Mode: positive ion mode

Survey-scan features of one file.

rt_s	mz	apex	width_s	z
973	223.991	2.2e1	5	-
973	569.589	2.1e1	11	-
973	684.664	2.0e1	5	-
973	714.704	1.6e1	7	2
973	712.682	1.2e1	6	-
973	670.632	2.6e1	6	-
973	547.501	2.3e1	5	-
973	182.197	2.2e1	4	-
973	541.551	1.7e1	4	-
973	509.500	1.3e1	6	-
974	622.634	5.7e1	13	-
974	566.579	5.6e1	4	-
974	650.669	4.7e1	4	-
974	596.610	4.2e1	9	-
974	590.565	4.1e1	7	-
974	559.511	2.0e1	7	-
974	171.151	1.8e1	5	-
974	631.619	1.6e1	6	-
974	632.623	4.5e1	11	-
974	610.626	4.3e1	6	-
974	628.600	3.2e1	10	-
974	637.641	2.7e1	3	-
975	540.560	3.7e1	12	-
975	660.661	3.1e1	5	-
975	484.502	1.7e1	10	-
975	620.621	5.8e1	3	-
975	657.229	4.8e1	3	-
975	603.586	2.4e1	5	-
975	223.997	2.2e1	4	-
976	548.514	2.7e1	5	-
976	658.645	2.7e1	5	-
976	690.689	2.3e1	3	-
976	489.410	1.4e1	2	-
976	564.563	4.2e1	3	-
976	636.654	3.7e1	8	-
976	619.593	2.9e1	3	-
976	593.582	2.7e1	6	-
976	141.961	1.8e1	4	-
976	445.124	1.7e1	3	-
976	528.539	1.4e1	3	-
977	596.621	4.2e1	11	1
977	617.591	1.9e1	6	-
977	626.568	1.5e1	4	-
977	229.149	1.2e1	3	-
977	554.575	4.0e1	7	-
977	522.510	2.8e1	7	-
977	603.570	2.5e1	6	-
977	170.103	2.5e1	10	-
977	549.526	2.3e1	4	-
977	661.641	2.2e1	5	-
977	523.496	2.0e1	12	-
977	684.646	1.6e1	8	-
977	494.824	1.2e1	6	-
978	568.591	5.1e1	11	-
978	634.628	4.8e1	3	-
978	337.340	4.7e1	3	-
978	602.568	3.2e1	5	-
978	102.130	3.0e1	24	-
978	512.521	2.6e1	5	-
978	552.559	4.7e1	16	1
978	607.607	3.1e1	2	-
978	273.171	2.5e1	6	-
978	521.488	2.0e1	7	-
979	607.297	5.0e1	4	-
979	618.609	3.7e1	4	-
979	525.523	2.2e1	6	-
979	217.110	2.1e1	7	-
979	557.478	1.1e1	5	-
979	533.482	1.8e1	7	-
979	700.670	1.8e1	3	-
979	149.028	1.3e1	5	-
980	561.512	2.3e1	4	-
980	545.473	1.9e1	4	-
980	175.151	1.5e1	3	-
980	217.104	1.5e1	5	-
980	677.684	1.2e1	3	-
980	662.657	3.5e1	9	-
980	243.888	3.2e1	4	-
980	413.278	2.6e1	6	-
980	676.694	2.2e1	5	-
980	112.524	1.3e1	8	-
980	504.464	1.3e1	7	-
981	610.641	3.5e1	7	-
981	532.493	1.8e1	5	-
981	714.681	1.5e1	4	-
981	624.645	4.0e1	3	-
981	576.562	3.8e1	7	-
981	184.988	3.6e1	7	-
981	540.561	2.9e1	3	-
981	647.637	2.8e1	5	-
981	586.537	1.6e1	3	-
981	466.436	1.2e1	5	-
982	562.544	3.4e1	7	-
982	661.661	2.0e1	5	-
982	544.507	1.4e1	5	-
982	612.664	1.4e1	5	-
982	927.253	1.3e1	4	-
982	497.498	1.2e1	6	-
982	594.602	5.2e1	3	-
982	610.627	3.3e1	2	-
982	609.620	2.8e1	9	-
982	688.669	2.4e1	4	-
982	672.655	2.2e1	5	-
982	704.710	1.9e1	4	-
982	245.887	1.8e1	5	-
982	518.464	1.7e1	9	-
982	223.992	1.6e1	9	-
982	693.728	1.2e1	5	-
983	609.611	2.7e1	6	-
983	512.528	2.2e1	4	-
983	112.089	1.8e1	12	-
983	730.708	1.4e1	6	-
983	620.610	4.8e1	5	1
983	548.525	3.6e1	8	-
983	520.478	2.5e1	5	-
983	692.693	2.0e1	3	-
983	157.089	1.5e1	9	-
984	606.602	4.8e1	5	-
984	550.547	4.2e1	10	-
984	582.599	3.8e1	5	-
984	635.635	3.1e1	10	-
984	275.172	3.0e1	5	-
984	581.594	2.7e1	10	-
984	534.509	2.6e1	6	-
984	182.194	2.6e1	13	-
984	535.498	2.5e1	6	-
984	507.269	2.5e1	4	-
984	143.966	3.5e1	5	-
984	102.092	1.9e1	3	-
985	336.338	4.6e1	5	-
985	666.385	3.7e1	2	-
985	235.177	3.2e1	4	-
985	258.164	2.6e1	3	-
985	236.177	2.2e1	3	-
985	639.656	1.5e1	5	-
985	142.992	1.1e1	3	-
985	721.382	4.9e1	3	-
985	540.553	3.2e1	6	-
985	522.512	2.9e1	4	-
985	170.100	2.8e1	3	-
985	607.616	2.5e1	7	-
985	560.520	2.4e1	7	-
985	482.466	2.3e1	5	-
985	583.601	2.2e1	9	-
985	141.001	1.9e1	4	-
985	186.989	1.5e1	5	-
985	339.345	1.2e1	4	-
985	514.532	1.1e1	5	-
986	650.654	4.2e1	5	1
986	136.026	3.7e1	12	-
986	647.626	2.8e1	4	-
986	453.796	2.1e1	11	-
986	525.515	1.6e1	6	-
986	622.626	5.7e1	3	-
986	566.565	5.2e1	7	-
986	620.619	4.2e1	11	-
986	648.640	3.8e1	5	-
986	591.577	2.1e1	3	-
986	631.608	2.0e1	5	-
986	641.607	1.3e1	4	-
987	604.594	4.3e1	9	-
987	638.220	4.1e1	9	-
987	632.621	3.7e1	10	-
987	644.620	3.2e1	14	-
987	510.516	3.1e1	4	-
987	674.670	2.8e1	4	-
987	662.672	2.6e1	3	-
987	569.589	1.7e1	5	-
987	530.463	1.1e1	6	-
987	494.485	1.5e1	4	-
987	434.358	1.1e1	4	-
988	592.591	5.6e1	29	-
988	524.518	3.2e1	12	-
988	660.649	3.2e1	12	-
988	590.580	2.9e1	4	-
988	642.603	2.3e1	4	-
988	688.694	1.8e1	7	-
988	509.493	1.7e1	5	-
988	105.956	1.5e1	5	-
988	576.553	4.6e1	4	-
988	618.597	3.8e1	7	-
988	596.610	3.6e1	5	-
988	550.542	3.5e1	7	-
988	664.671	3.1e1	4	-
988	549.528	2.2e1	4	-
988	600.550	1.8e1	5	-
989	536.515	3.1e1	3	-
989	406.337	2.2e1	6	-
989	652.688	2.1e1	5	-
989	243.896	2.1e1	11	-
989	639.220	2.0e1	5	-
989	112.092	1.9e1	5	-
989	543.476	1.9e1	4	-
989	615.167	1.8e1	4	-
989	170.104	1.4e1	4	-
989	616.160	1.4e1	3	-
989	634.630	4.4e1	4	-
989	670.650	1.9e1	6	-
989	645.623	1.9e1	6	-
989	603.589	1.5e1	3	-
